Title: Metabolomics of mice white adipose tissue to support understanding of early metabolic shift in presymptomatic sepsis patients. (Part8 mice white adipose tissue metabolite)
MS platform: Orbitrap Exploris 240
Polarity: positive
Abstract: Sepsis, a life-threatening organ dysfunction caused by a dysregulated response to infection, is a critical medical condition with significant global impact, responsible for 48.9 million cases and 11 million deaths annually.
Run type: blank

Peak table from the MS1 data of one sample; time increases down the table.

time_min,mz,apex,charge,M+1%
11.12,114.055,7.3e4,-,-
11.13,358.368,1.8e5,-,-
11.13,183.138,8.0e4,-,-
11.13,287.269,6.4e4,-,-
11.13,415.211,6.3e4,-,-
11.14,619.528,8.4e4,-,-
11.14,70.073,7.2e4,-,-
11.14,347.125,7.0e4,-,-
11.14,291.195,6.9e4,-,-
11.14,716.437,6.4e4,-,-
11.15,864.526,4.5e5,1,47
11.15,628.463,2.1e5,1,32
11.15,679.341,9.5e4,-,-
11.15,143.070,7.7e4,-,-
11.15,98.079,7.6e4,-,-
11.15,172.170,7.3e4,-,-
11.15,359.243,7.3e4,-,-
11.15,88.039,7.1e4,-,-
11.15,258.214,6.0e4,-,-
11.16,113.132,7.9e4,-,-
11.17,312.362,1.6e5,-,-
11.17,285.298,9.8e4,-,-
11.17,477.301,9.0e4,-,-
11.17,434.852,8.5e4,-,-
11.17,446.802,7.8e4,-,-
11.17,601.374,7.1e4,-,-
11.17,752.483,6.6e4,-,-
11.17,136.990,6.5e4,-,-
11.18,297.241,2.2e5,-,-
11.18,135.117,8.5e4,-,-
11.18,88.022,8.2e4,-,-
11.18,649.303,7.9e4,-,-
11.18,518.813,7.7e4,-,-
11.18,106.086,7.2e4,-,-
11.18,139.075,7.0e4,-,-
11.18,315.134,6.8e4,-,-
11.19,292.285,3.4e5,-,-
11.19,513.321,1.1e5,-,-
11.19,587.868,6.0e4,-,-
11.20,659.287,3.0e5,-,-
11.20,637.305,2.8e5,1,31
11.20,668.348,1.3e5,-,-
11.20,407.336,1.3e5,-,-
11.20,512.315,1.2e5,-,-
11.20,675.261,1.2e5,-,-
11.20,472.781,7.6e4,-,-
11.20,585.440,6.8e4,-,-
11.20,543.841,6.5e4,-,-
11.20,365.303,6.1e4,-,-
11.21,776.473,4.2e5,1,56
11.21,243.195,9.7e4,-,-
11.21,97.101,7.0e4,-,-
11.23,267.231,6.8e4,-,-
11.24,341.267,9.3e4,-,-
11.24,595.371,8.4e4,-,-
11.24,183.174,8.1e4,-,-
11.24,84.044,7.0e4,-,-
11.24,281.211,6.4e4,-,-
11.24,148.097,6.1e4,-,-
11.25,540.410,2.1e5,-,-
11.25,684.297,1.3e5,-,-
11.25,389.306,1.0e5,-,-
11.25,354.270,7.8e4,-,-
11.26,732.447,3.9e5,1,47
11.26,564.359,7.4e4,-,-
11.26,269.211,7.3e4,-,-
11.26,257.248,6.9e4,-,-
11.26,469.329,6.5e4,-,-
11.26,103.050,6.5e4,-,-
11.27,309.240,1.4e5,-,-
11.27,521.829,8.7e4,-,-
11.27,624.237,7.0e4,-,-
11.28,269.248,3.7e5,-,-
11.28,557.348,1.2e5,-,-
11.28,359.243,7.2e4,-,-
11.28,193.970,6.8e4,-,-
11.28,207.174,6.8e4,-,-
11.28,215.126,5.9e4,-,-
11.29,556.342,1.3e5,-,-
11.29,315.253,9.3e4,-,-
11.29,306.300,5.5e4,-,-
11.30,688.421,3.3e5,1,52
11.30,237.221,9.0e4,-,-
11.30,470.351,8.3e4,-,-
11.30,121.101,7.9e4,-,-
11.30,532.710,6.5e4,-,-
11.30,246.178,6.0e4,-,-
11.30,538.539,5.9e4,-,-
11.30,287.269,5.7e4,-,-
11.31,280.263,2.0e5,-,-
11.31,190.988,9.3e4,-,-
11.31,535.335,9.1e4,-,-
11.31,302.246,7.4e4,-,-
11.31,177.956,7.3e4,-,-
11.31,89.964,6.5e4,-,-
11.31,129.048,6.3e4,-,-
11.32,644.395,2.4e5,1,53
11.32,601.373,1.2e5,-,-
11.32,448.336,1.1e5,-,-
11.32,193.122,8.2e4,-,-
